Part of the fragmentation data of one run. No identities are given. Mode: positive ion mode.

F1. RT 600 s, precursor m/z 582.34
m/z (Th) | I
--- | ---
133.09 | 7
158.97 | 11
218.11 | 9
226.95 | 16
243.95 | 7
372.18 | 7
395.08 | 8
413.27 | 8
430.90 | 7
517.37 | 7
579.17 | 7
579.36 | 7
582.33 | 6
582.40 | 100

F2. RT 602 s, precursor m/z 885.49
m/z (Th) | I
--- | ---
413.27 | 31
414.27 | 9
494.56 | 41
495.30 | 100
495.57 | 15
496.30 | 35
496.57 | 4
497.30 | 11
885.58 | 6

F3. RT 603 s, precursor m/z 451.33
m/z (Th) | I
--- | ---
189.01 | 5
255.07 | 4
257.03 | 5
301.13 | 4
413.21 | 4
413.27 | 100
414.27 | 22
451.37 | 33

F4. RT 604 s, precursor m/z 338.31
m/z (Th) | I
--- | ---
94.25 | 10
135.12 | 17
149.13 | 12
155.37 | 10
161.15 | 10
177.16 | 10
185.67 | 9
219.03 | 9
240.24 | 14
298.41 | 10
321.32 | 50
322.32 | 21
338.25 | 9
338.34 | 100

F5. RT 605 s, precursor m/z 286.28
m/z (Th) | I
--- | ---
47.84 | 6
51.59 | 6
94.46 | 6
143.09 | 6
147.05 | 7
165.16 | 7
196.97 | 6
212.88 | 6
220.53 | 6
257.22 | 6
266.29 | 11
271.23 | 7
284.29 | 100
286.31 | 52

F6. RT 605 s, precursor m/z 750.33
m/z (Th) | I
--- | ---
280.04 | 9
413.27 | 48
414.27 | 12
641.28 | 12
642.27 | 12
654.42 | 9
709.38 | 100
710.39 | 50
711.38 | 73
712.38 | 32
713.39 | 14
746.35 | 13
747.36 | 17
750.49 | 16

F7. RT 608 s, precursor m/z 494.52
m/z (Th) | I
--- | ---
92.92 | 3
156.92 | 4
183.10 | 4
226.95 | 15
243.95 | 3
270.32 | 5
288.93 | 5
294.94 | 3
386.99 | 4
413.27 | 5
414.27 | 7
491.36 | 5
492.55 | 4
494.57 | 100

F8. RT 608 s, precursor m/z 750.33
m/z (Th) | I
--- | ---
105.07 | 6
252.88 | 6
309.18 | 6
413.26 | 32
637.77 | 6
695.34 | 7
709.38 | 100
710.38 | 50
711.38 | 50
712.39 | 27
746.32 | 9
746.80 | 8
747.32 | 7
750.52 | 7

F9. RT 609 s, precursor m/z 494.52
m/z (Th) | I
--- | ---
133.09 | 2
158.97 | 3
177.03 | 2
226.95 | 6
242.29 | 3
270.31 | 3
288.92 | 2
294.94 | 4
294.97 | 2
362.93 | 3
413.28 | 4
489.82 | 3
492.54 | 2
494.57 | 100

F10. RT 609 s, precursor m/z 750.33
m/z (Th) | I
--- | ---
226.95 | 14
242.93 | 7
413.26 | 18
414.27 | 6
631.43 | 7
693.35 | 8
709.38 | 100
710.38 | 62
711.38 | 69
712.38 | 22
713.39 | 11
746.38 | 10
747.35 | 13
750.40 | 8

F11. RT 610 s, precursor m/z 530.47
m/z (Th) | I
--- | ---
157.10 | 9
206.79 | 8
221.14 | 8
226.95 | 24
227.96 | 7
243.94 | 9
263.12 | 8
333.98 | 8
362.94 | 10
415.78 | 10
530.31 | 9
530.37 | 12
530.53 | 100
530.59 | 13

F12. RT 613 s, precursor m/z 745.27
m/z (Th) | I
--- | ---
111.26 | 7
158.97 | 15
226.95 | 13
430.92 | 10
442.87 | 6
472.89 | 7
561.74 | 6
636.71 | 6
640.26 | 12
642.29 | 8
693.35 | 7
709.38 | 100
743.39 | 6
745.35 | 31

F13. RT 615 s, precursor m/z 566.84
m/z (Th) | I
--- | ---
130.83 | 7
158.96 | 19
226.95 | 100
294.94 | 45
297.01 | 8
342.85 | 7
362.93 | 61
363.93 | 8
397.19 | 7
430.91 | 39
503.15 | 7
520.58 | 10
563.33 | 8
564.36 | 7

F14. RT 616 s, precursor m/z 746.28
m/z (Th) | I
--- | ---
200.96 | 6
226.95 | 8
304.16 | 4
472.91 | 5
522.92 | 5
536.21 | 5
541.82 | 4
671.34 | 4
693.35 | 13
709.27 | 5
709.38 | 100
710.38 | 46
711.38 | 5
746.35 | 11

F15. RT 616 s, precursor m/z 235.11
m/z (Th) | I
--- | ---
45.44 | 7
122.06 | 6
136.06 | 7
139.71 | 6
159.74 | 10
161.44 | 6
163.75 | 8
168.99 | 7
190.93 | 7
193.12 | 9
207.88 | 6
235.13 | 100
235.16 | 8
235.20 | 7

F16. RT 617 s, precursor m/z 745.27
m/z (Th) | I
--- | ---
226.95 | 14
414.28 | 4
430.92 | 5
640.27 | 4
709.38 | 100
710.39 | 5
711.38 | 6
742.82 | 4
743.39 | 9
743.58 | 5
745.35 | 6
745.55 | 6

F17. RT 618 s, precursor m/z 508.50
m/z (Th) | I
--- | ---
158.07 | 4
158.96 | 5
166.10 | 3
226.95 | 5
256.27 | 9
284.30 | 5
306.90 | 6
306.93 | 3
371.16 | 4
439.15 | 3
441.31 | 3
449.35 | 3
506.57 | 4
508.55 | 100

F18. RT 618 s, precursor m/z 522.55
m/z (Th) | I
--- | ---
226.96 | 9
270.31 | 6
271.33 | 5
298.31 | 5
308.88 | 5
320.87 | 6
345.01 | 7
372.92 | 5
388.86 | 6
447.90 | 5
455.16 | 5
507.71 | 5
520.58 | 19
522.59 | 100

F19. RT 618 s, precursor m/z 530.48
m/z (Th) | I
--- | ---
158.97 | 10
193.05 | 7
203.14 | 9
211.01 | 9
226.95 | 23
294.94 | 8
495.85 | 9
500.22 | 7
503.03 | 9
521.86 | 9
526.83 | 10
527.41 | 7
528.55 | 14
530.53 | 100

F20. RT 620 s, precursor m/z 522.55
m/z (Th) | I
--- | ---
226.95 | 8
252.88 | 5
270.32 | 5
273.14 | 6
280.90 | 5
320.87 | 10
385.18 | 5
385.92 | 5
389.23 | 5
413.30 | 6
456.84 | 12
520.41 | 6
520.58 | 14
522.60 | 100

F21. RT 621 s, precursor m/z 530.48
m/z (Th) | I
--- | ---
158.96 | 22
226.95 | 12
228.96 | 8
258.93 | 8
290.16 | 7
317.17 | 8
418.82 | 7
430.94 | 7
439.32 | 8
496.32 | 7
528.55 | 9
530.33 | 10
530.38 | 14
530.53 | 100

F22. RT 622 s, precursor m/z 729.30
m/z (Th) | I
--- | ---
193.07 | 10
226.95 | 34
252.88 | 14
270.88 | 11
294.94 | 11
320.86 | 10
425.17 | 13
534.24 | 11
592.82 | 15
624.30 | 33
625.31 | 10
685.43 | 10
686.43 | 11
729.37 | 100

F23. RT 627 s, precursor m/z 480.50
m/z (Th) | I
--- | ---
198.66 | 7
254.28 | 6
256.30 | 7
278.45 | 6
278.85 | 5
327.75 | 5
362.93 | 6
393.46 | 5
400.89 | 6
426.83 | 5
428.27 | 7
428.64 | 6
444.08 | 5
480.55 | 100

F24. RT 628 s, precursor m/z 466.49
m/z (Th) | I
--- | ---
154.60 | 8
175.91 | 9
184.89 | 9
242.29 | 8
334.11 | 10
409.43 | 12
430.91 | 9
431.07 | 9
442.16 | 10
463.28 | 10
464.92 | 9
466.33 | 9
466.53 | 100
466.81 | 11

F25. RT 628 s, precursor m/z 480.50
m/z (Th) | I
--- | ---
90.98 | 6
159.53 | 6
188.47 | 7
216.92 | 6
231.17 | 6
240.13 | 6
254.30 | 7
434.81 | 6
441.29 | 7
442.31 | 6
444.79 | 6
445.07 | 5
464.51 | 8
480.55 | 100

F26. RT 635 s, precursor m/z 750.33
m/z (Th) | I
--- | ---
709.38 | 100
710.38 | 39
711.38 | 49
712.38 | 16
713.38 | 4

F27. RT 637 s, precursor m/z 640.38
m/z (Th) | I
--- | ---
135.05 | 11
158.96 | 11
226.95 | 28
305.14 | 11
350.81 | 12
371.16 | 13
430.91 | 11
439.16 | 16
439.53 | 11
447.91 | 10
501.89 | 11
568.44 | 12
638.31 | 17
640.44 | 100

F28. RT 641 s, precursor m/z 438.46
m/z (Th) | I
--- | ---
155.18 | 1
158.96 | 1
160.97 | 1
175.99 | 1
186.89 | 1
240.26 | 1
243.94 | 1
320.87 | 1
343.45 | 1
371.16 | 5
372.16 | 1
435.30 | 1
438.29 | 1
438.50 | 100

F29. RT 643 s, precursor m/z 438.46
m/z (Th) | I
--- | ---
106.08 | 1
146.11 | 1
189.02 | 1
214.25 | 1
226.95 | 1
253.88 | 1
259.71 | 1
371.16 | 5
372.17 | 2
385.95 | 1
398.94 | 1
436.75 | 1
436.93 | 1
438.50 | 100

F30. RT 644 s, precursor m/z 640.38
m/z (Th) | I
--- | ---
226.95 | 4
301.17 | 2
362.93 | 3
507.14 | 3
573.76 | 2
611.41 | 2
636.88 | 2
637.97 | 4
638.47 | 3
640.15 | 2
640.20 | 2
640.45 | 100
640.53 | 2
640.63 | 3

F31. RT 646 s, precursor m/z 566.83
m/z (Th) | I
--- | ---
83.89 | 7
158.97 | 32
226.95 | 100
226.99 | 7
294.94 | 47
362.93 | 77
363.93 | 14
364.93 | 11
430.92 | 59
431.91 | 7
498.90 | 9
522.56 | 7
559.29 | 6
566.59 | 8

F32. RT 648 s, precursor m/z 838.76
m/z (Th) | I
--- | ---
158.96 | 30
226.95 | 100
231.75 | 13
294.94 | 17
362.93 | 24
430.91 | 24
498.90 | 21
566.90 | 34
634.88 | 21
702.86 | 28
703.87 | 13
770.83 | 14
836.52 | 14
838.86 | 15

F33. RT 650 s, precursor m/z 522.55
m/z (Th) | I
--- | ---
158.96 | 2
184.89 | 2
217.12 | 2
226.95 | 3
270.28 | 4
320.87 | 7
353.39 | 2
385.17 | 4
388.85 | 6
456.84 | 4
464.53 | 3
520.45 | 2
520.57 | 6
522.60 | 100

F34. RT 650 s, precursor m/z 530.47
m/z (Th) | I
--- | ---
224.11 | 7
226.95 | 45
263.12 | 9
277.17 | 7
294.95 | 7
308.89 | 7
324.95 | 8
352.36 | 7
362.92 | 9
365.25 | 7
468.84 | 7
528.56 | 9
530.39 | 6
530.53 | 100

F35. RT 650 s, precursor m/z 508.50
m/z (Th) | I
--- | ---
155.15 | 4
238.26 | 4
253.83 | 4
256.26 | 9
270.32 | 5
284.30 | 7
285.32 | 6
306.89 | 8
439.15 | 6
441.29 | 13
506.51 | 5
506.56 | 4
508.54 | 100
508.64 | 5

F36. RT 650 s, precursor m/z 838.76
m/z (Th) | I
--- | ---
158.97 | 25
226.95 | 100
227.95 | 18
242.85 | 9
294.94 | 10
362.93 | 22
430.91 | 21
431.92 | 9
498.90 | 16
566.89 | 51
634.87 | 11
702.87 | 30
703.88 | 10
835.53 | 11

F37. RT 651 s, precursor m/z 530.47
m/z (Th) | I
--- | ---
156.05 | 3
158.96 | 7
199.03 | 2
226.95 | 31
227.95 | 2
232.13 | 2
362.93 | 6
362.96 | 2
363.92 | 2
463.18 | 3
495.85 | 2
527.39 | 3
528.56 | 4
530.53 | 100

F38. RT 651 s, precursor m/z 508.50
m/z (Th) | I
--- | ---
137.13 | 6
226.30 | 5
226.95 | 5
228.23 | 6
256.27 | 5
256.30 | 12
284.29 | 6
393.12 | 5
442.31 | 7
489.86 | 7
489.97 | 5
492.54 | 5
506.35 | 5
508.54 | 100

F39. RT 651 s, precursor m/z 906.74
m/z (Th) | I
--- | ---
130.33 | 11
158.96 | 15
225.11 | 10
226.95 | 100
227.95 | 10
322.38 | 10
362.93 | 25
430.91 | 40
498.90 | 15
634.87 | 22
702.86 | 22
770.86 | 30
838.82 | 12
838.87 | 10

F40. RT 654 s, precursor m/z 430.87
m/z (Th) | I
--- | ---
158.97 | 10
226.95 | 100
227.96 | 5
362.93 | 6

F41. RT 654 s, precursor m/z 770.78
m/z (Th) | I
--- | ---
158.96 | 24
226.95 | 100
294.94 | 10
362.93 | 38
430.91 | 98
470.80 | 11
494.58 | 10
497.89 | 10
498.90 | 38
566.89 | 40
634.88 | 21
719.89 | 11
766.64 | 10
770.84 | 17

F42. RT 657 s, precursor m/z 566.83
m/z (Th) | I
--- | ---
158.96 | 16
226.95 | 79
227.96 | 9
228.95 | 9
294.94 | 30
362.93 | 100
363.93 | 13
430.91 | 57
431.93 | 13
493.58 | 6
522.56 | 9
564.58 | 9
564.65 | 10
566.61 | 8

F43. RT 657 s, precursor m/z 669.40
m/z (Th) | I
--- | ---
158.97 | 38
215.80 | 18
226.95 | 94
294.95 | 14
313.24 | 14
362.93 | 37
430.91 | 38
522.75 | 18
530.84 | 17
566.91 | 17
666.80 | 15
666.98 | 15
669.46 | 100
669.59 | 14

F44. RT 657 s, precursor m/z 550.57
m/z (Th) | I
--- | ---
53.18 | 11
158.96 | 9
209.98 | 9
226.95 | 21
232.13 | 10
282.32 | 10
297.72 | 9
298.37 | 9
385.18 | 11
441.30 | 13
455.32 | 10
492.54 | 11
542.39 | 12
550.63 | 100

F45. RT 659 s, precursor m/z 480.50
m/z (Th) | I
--- | ---
135.10 | 8
174.94 | 9
197.06 | 10
197.97 | 9
226.97 | 8
228.24 | 8
245.69 | 10
315.19 | 7
413.29 | 8
441.30 | 11
449.30 | 8
464.52 | 9
480.45 | 10
480.55 | 100

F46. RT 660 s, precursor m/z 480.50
m/z (Th) | I
--- | ---
112.71 | 4
213.25 | 3
226.95 | 3
243.94 | 5
256.06 | 3
274.11 | 4
315.27 | 3
343.14 | 3
371.17 | 3
423.15 | 3
441.29 | 4
477.29 | 4
478.49 | 4
480.55 | 100

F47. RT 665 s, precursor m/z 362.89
m/z (Th) | I
--- | ---
158.97 | 62
197.94 | 4
226.95 | 100
227.96 | 5
360.23 | 7
361.23 | 16
362.70 | 4
363.20 | 5

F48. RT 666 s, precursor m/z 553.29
m/z (Th) | I
--- | ---
158.96 | 7
254.29 | 6
298.35 | 11
441.22 | 9
442.22 | 8
497.28 | 100
498.28 | 32
499.29 | 7
508.55 | 6
510.54 | 9
515.30 | 6
550.63 | 49
551.63 | 21
553.38 | 17

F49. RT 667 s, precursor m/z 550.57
m/z (Th) | I
--- | ---
81.42 | 6
158.96 | 8
282.32 | 7
298.35 | 5
371.16 | 5
441.22 | 14
481.25 | 5
497.28 | 100
498.28 | 33
499.29 | 6
538.30 | 5
547.44 | 5
548.58 | 9
550.63 | 88

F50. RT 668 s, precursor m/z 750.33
m/z (Th) | I
--- | ---
210.02 | 5
226.95 | 16
634.01 | 5
693.35 | 8
696.34 | 5
709.38 | 100
710.38 | 65
711.38 | 60
712.38 | 18
746.85 | 10
747.47 | 5
747.84 | 8
748.54 | 5
750.49 | 8

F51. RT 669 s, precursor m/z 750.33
m/z (Th) | I
--- | ---
158.97 | 11
226.95 | 10
362.92 | 7
430.91 | 4
709.38 | 100
710.38 | 41
711.38 | 43
712.38 | 18
746.84 | 5

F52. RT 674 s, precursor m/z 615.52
m/z (Th) | I
--- | ---
158.96 | 5
221.09 | 6
236.89 | 5
303.17 | 5
320.87 | 5
344.24 | 5
345.89 | 5
449.17 | 5
511.59 | 6
611.93 | 9
612.44 | 11
613.17 | 5
613.34 | 13
615.58 | 100

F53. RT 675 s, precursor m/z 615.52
m/z (Th) | I
--- | ---
158.97 | 4
226.95 | 6
344.97 | 4
358.06 | 4
404.94 | 3
584.85 | 3
611.93 | 7
612.18 | 5
612.43 | 10
612.93 | 5
613.34 | 7
615.45 | 4
615.49 | 5
615.58 | 100

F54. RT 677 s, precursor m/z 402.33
m/z (Th) | I
--- | ---
96.31 | 6
106.11 | 7
150.09 | 12
158.28 | 8
193.09 | 8
226.95 | 10
268.85 | 11
283.26 | 10
320.87 | 7
328.18 | 8
345.22 | 6
400.22 | 8
402.26 | 9
402.37 | 100

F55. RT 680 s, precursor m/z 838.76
m/z (Th) | I
--- | ---
158.96 | 34
226.95 | 100
227.96 | 13
243.94 | 12
294.94 | 16
362.93 | 38
430.92 | 62
498.90 | 25
566.88 | 64
567.90 | 14
634.88 | 81
702.86 | 71
770.86 | 27
838.84 | 12

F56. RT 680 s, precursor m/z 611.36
m/z (Th) | I
--- | ---
175.18 | 47
198.97 | 39
200.95 | 64
254.29 | 44
282.32 | 86
355.06 | 60
362.92 | 64
404.93 | 48
472.91 | 40
511.83 | 45
608.76 | 42
609.42 | 50
609.67 | 94
611.42 | 100

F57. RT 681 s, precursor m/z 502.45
m/z (Th) | I
--- | ---
54.43 | 2
158.96 | 4
184.89 | 4
226.95 | 6
227.96 | 7
320.87 | 5
362.93 | 2
388.85 | 3
392.21 | 2
499.36 | 3
500.51 | 9
500.80 | 2
502.34 | 4
502.50 | 100

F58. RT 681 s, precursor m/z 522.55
m/z (Th) | I
--- | ---
116.89 | 4
158.97 | 4
226.95 | 6
228.23 | 4
253.96 | 3
271.28 | 3
277.34 | 4
300.00 | 4
320.87 | 6
357.15 | 4
371.16 | 4
480.51 | 8
522.45 | 5
522.60 | 100

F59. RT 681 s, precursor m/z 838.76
m/z (Th) | I
--- | ---
226.95 | 100
227.96 | 10
235.13 | 10
362.92 | 30
430.91 | 14
494.57 | 12
566.89 | 33
568.89 | 11
634.87 | 20
702.86 | 40
706.63 | 12
707.62 | 10
770.85 | 16
836.68 | 11

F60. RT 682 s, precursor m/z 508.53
m/z (Th) | I
--- | ---
226.95 | 12
253.88 | 9
271.31 | 17
284.30 | 9
351.16 | 9
444.97 | 9
469.33 | 11
479.79 | 12
505.39 | 19
505.51 | 12
508.23 | 10
508.29 | 11
508.55 | 83
508.58 | 100

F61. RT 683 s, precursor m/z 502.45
m/z (Th) | I
--- | ---
70.08 | 3
122.52 | 3
129.99 | 3
182.89 | 3
185.08 | 3
226.95 | 24
227.95 | 9
265.04 | 3
320.86 | 12
499.36 | 5
500.52 | 10
502.33 | 5
502.38 | 3
502.50 | 100

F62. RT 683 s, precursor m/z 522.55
m/z (Th) | I
--- | ---
204.09 | 3
226.95 | 5
252.88 | 2
261.98 | 3
269.79 | 3
270.31 | 5
270.37 | 3
292.17 | 3
336.93 | 3
384.42 | 3
430.91 | 4
456.84 | 3
480.51 | 14
522.59 | 100

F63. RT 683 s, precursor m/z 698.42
m/z (Th) | I
--- | ---
158.97 | 8
200.95 | 4
226.95 | 36
255.98 | 4
362.93 | 7
363.94 | 4
430.92 | 15
431.92 | 6
498.90 | 5
566.89 | 16
634.87 | 8
696.00 | 6
696.66 | 4
698.48 | 100

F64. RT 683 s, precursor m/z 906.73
m/z (Th) | I
--- | ---
123.78 | 11
158.96 | 19
226.95 | 100
227.95 | 16
362.93 | 29
363.93 | 11
386.19 | 11
430.92 | 26
498.90 | 20
509.04 | 11
634.88 | 26
702.86 | 24
808.83 | 13
838.84 | 15

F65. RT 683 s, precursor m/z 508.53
m/z (Th) | I
--- | ---
158.96 | 24
239.25 | 9
257.27 | 10
270.31 | 9
292.29 | 10
306.89 | 11
366.39 | 11
371.15 | 9
469.33 | 16
505.52 | 13
506.40 | 15
506.56 | 11
508.58 | 100
508.74 | 9

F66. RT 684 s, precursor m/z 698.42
m/z (Th) | I
--- | ---
124.10 | 5
158.97 | 7
216.92 | 5
219.10 | 4
226.95 | 31
323.76 | 4
362.92 | 7
430.91 | 30
498.90 | 15
566.89 | 16
695.58 | 5
695.99 | 5
696.51 | 5
698.48 | 100

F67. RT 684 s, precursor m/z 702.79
m/z (Th) | I
--- | ---
158.96 | 14
226.95 | 68
227.96 | 10
294.94 | 13
362.92 | 52
430.91 | 100
431.92 | 11
432.86 | 8
477.25 | 9
494.57 | 9
566.89 | 19
698.99 | 49
699.48 | 38
700.50 | 10

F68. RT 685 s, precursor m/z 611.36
m/z (Th) | I
--- | ---
184.89 | 26
200.95 | 39
226.95 | 30
282.31 | 28
303.98 | 28
336.92 | 36
340.95 | 26
404.91 | 27
413.27 | 29
575.31 | 28
608.66 | 62
609.09 | 32
609.67 | 45
611.42 | 100

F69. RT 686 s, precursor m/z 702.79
m/z (Th) | I
--- | ---
158.96 | 55
226.95 | 100
362.93 | 50
430.92 | 77
431.92 | 25
432.93 | 17
498.91 | 20
566.89 | 35
567.90 | 18
698.47 | 19
698.98 | 50
699.49 | 72
699.99 | 35
702.63 | 15

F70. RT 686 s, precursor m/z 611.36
m/z (Th) | I
--- | ---
178.03 | 27
206.89 | 22
226.95 | 48
296.33 | 27
441.39 | 23
472.94 | 32
476.35 | 23
502.82 | 23
540.49 | 27
608.66 | 35
609.34 | 37
609.66 | 24
611.31 | 31
611.43 | 100

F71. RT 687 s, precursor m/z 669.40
m/z (Th) | I
--- | ---
158.97 | 18
226.95 | 67
243.89 | 6
294.95 | 12
362.93 | 34
430.92 | 59
494.59 | 6
498.91 | 14
533.12 | 6
566.89 | 12
667.49 | 8
669.47 | 100
669.61 | 10
669.69 | 7

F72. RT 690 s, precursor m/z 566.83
m/z (Th) | I
--- | ---
62.47 | 13
90.98 | 11
158.96 | 60
226.95 | 79
227.96 | 14
268.31 | 14
294.94 | 18
362.93 | 100
363.99 | 10
430.91 | 94
440.16 | 9
498.89 | 11
564.62 | 11
566.62 | 11

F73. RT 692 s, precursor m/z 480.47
m/z (Th) | I
--- | ---
210.35 | 2
228.23 | 5
256.26 | 5
257.27 | 2
270.31 | 3
317.76 | 2
343.22 | 2
401.42 | 2
420.80 | 2
432.35 | 2
465.51 | 2
478.50 | 4
478.53 | 2
480.51 | 100

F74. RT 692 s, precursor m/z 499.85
m/z (Th) | I
--- | ---
85.83 | 7
158.96 | 29
184.89 | 15
226.95 | 100
227.96 | 8
228.96 | 7
233.79 | 7
294.94 | 11
320.86 | 9
336.57 | 7
362.92 | 12
496.57 | 42
496.64 | 8
497.57 | 14

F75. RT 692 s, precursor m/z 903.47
m/z (Th) | I
--- | ---
72.58 | 14
158.96 | 16
226.95 | 100
227.96 | 20
294.94 | 17
362.93 | 26
430.91 | 17
498.89 | 19
566.88 | 20
625.31 | 15
634.87 | 28
702.86 | 38
703.87 | 13
770.84 | 21

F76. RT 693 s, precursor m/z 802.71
m/z (Th) | I
--- | ---
158.96 | 22
174.93 | 11
226.95 | 100
227.97 | 9
294.94 | 10
329.21 | 10
349.18 | 9
362.93 | 34
430.91 | 19
498.90 | 22
499.90 | 11
566.88 | 18
634.86 | 10
800.64 | 11

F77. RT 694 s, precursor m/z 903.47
m/z (Th) | I
--- | ---
158.96 | 17
226.95 | 100
243.93 | 9
294.95 | 16
362.93 | 19
430.91 | 18
498.90 | 14
533.24 | 11
566.89 | 13
634.87 | 18
702.85 | 28
709.61 | 12
770.85 | 14
885.54 | 13

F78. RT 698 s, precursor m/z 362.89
m/z (Th) | I
--- | ---
46.09 | 4
89.60 | 5
90.98 | 8
158.97 | 100
195.11 | 4
226.95 | 95
227.96 | 14
263.12 | 4
360.33 | 4
361.14 | 6
361.24 | 13
361.33 | 6
362.70 | 5
363.19 | 4

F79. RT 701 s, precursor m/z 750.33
m/z (Th) | I
--- | ---
97.44 | 10
115.46 | 12
226.95 | 26
430.92 | 9
474.94 | 9
503.21 | 10
614.14 | 9
693.35 | 13
702.88 | 12
709.38 | 100
710.38 | 36
711.38 | 48
712.38 | 12
746.84 | 17

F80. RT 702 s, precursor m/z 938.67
m/z (Th) | I
--- | ---
158.97 | 11
226.95 | 100
228.96 | 10
295.95 | 11
362.92 | 41
420.89 | 15
502.86 | 10
535.28 | 11
566.90 | 25
592.82 | 11
634.87 | 22
699.30 | 10
702.86 | 10
906.88 | 10

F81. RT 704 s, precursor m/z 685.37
m/z (Th) | I
--- | ---
90.98 | 2
135.00 | 2
226.95 | 2
330.24 | 2
430.91 | 2
634.87 | 2
650.41 | 2
651.49 | 2
683.44 | 2
685.03 | 2
685.27 | 2
685.44 | 100
685.53 | 2
685.64 | 2

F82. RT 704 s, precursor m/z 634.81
m/z (Th) | I
--- | ---
83.68 | 8
158.96 | 70
160.96 | 8
226.95 | 100
294.94 | 12
310.31 | 8
362.93 | 60
430.92 | 61
431.92 | 10
433.88 | 9
498.90 | 25
593.60 | 10
597.30 | 8
631.44 | 19

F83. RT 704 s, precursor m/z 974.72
m/z (Th) | I
--- | ---
158.96 | 21
226.95 | 100
227.95 | 10
265.96 | 11
362.93 | 54
368.88 | 10
430.92 | 54
494.57 | 13
498.90 | 11
566.89 | 15
634.87 | 15
702.86 | 14
770.88 | 11
838.83 | 12

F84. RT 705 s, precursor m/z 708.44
m/z (Th) | I
--- | ---
226.95 | 17
383.14 | 19
439.21 | 24
495.27 | 93
496.27 | 37
497.27 | 19
551.33 | 49
552.34 | 26
607.40 | 25
608.40 | 14
663.46 | 90
664.47 | 33
705.48 | 16
708.51 | 100

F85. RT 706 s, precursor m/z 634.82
m/z (Th) | I
--- | ---
148.53 | 10
158.96 | 38
226.95 | 100
294.95 | 9
362.93 | 53
363.93 | 11
364.94 | 11
413.34 | 8
430.92 | 55
498.90 | 22
593.61 | 8
631.44 | 8
632.44 | 9
634.43 | 16

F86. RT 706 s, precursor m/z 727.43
m/z (Th) | I
--- | ---
685.44 | 100
686.44 | 43
687.44 | 12
727.51 | 7

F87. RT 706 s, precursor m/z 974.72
m/z (Th) | I
--- | ---
158.97 | 12
190.67 | 8
226.95 | 100
309.13 | 14
311.25 | 11
362.93 | 31
430.92 | 27
566.88 | 9
634.88 | 12
702.87 | 20
703.86 | 10
770.85 | 12
838.84 | 10
906.82 | 8

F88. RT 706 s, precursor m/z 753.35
m/z (Th) | I
--- | ---
226.81 | 9
226.96 | 20
362.93 | 15
404.93 | 12
684.86 | 10
685.44 | 100
685.61 | 11
686.44 | 35
687.44 | 12
709.39 | 63
710.39 | 48
711.38 | 65
712.38 | 25
753.44 | 22

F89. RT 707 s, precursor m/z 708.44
m/z (Th) | I
--- | ---
226.95 | 7
439.20 | 11
495.27 | 53
496.27 | 13
551.33 | 25
552.33 | 11
607.39 | 12
608.40 | 7
609.39 | 4
663.46 | 82
664.46 | 31
665.46 | 15
666.45 | 4
708.51 | 100

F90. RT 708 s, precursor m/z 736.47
m/z (Th) | I
--- | ---
158.97 | 35
159.35 | 11
160.97 | 16
226.95 | 100
228.95 | 11
294.94 | 21
362.93 | 33
385.65 | 13
430.92 | 50
502.95 | 11
566.89 | 14
586.29 | 11
733.50 | 21
736.54 | 29

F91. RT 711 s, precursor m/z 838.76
m/z (Th) | I
--- | ---
158.96 | 18
173.08 | 16
175.12 | 12
226.95 | 100
362.92 | 18
430.91 | 50
498.90 | 29
566.89 | 53
567.89 | 12
568.89 | 12
634.87 | 35
702.86 | 50
770.85 | 22
838.57 | 14

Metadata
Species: Cyanobacteria
Mass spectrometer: maXis
Preparation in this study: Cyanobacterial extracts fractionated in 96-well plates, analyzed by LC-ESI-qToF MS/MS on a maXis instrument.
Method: LC-ESI-qToF MS/MS, maXis
Study: Cyanobacteria
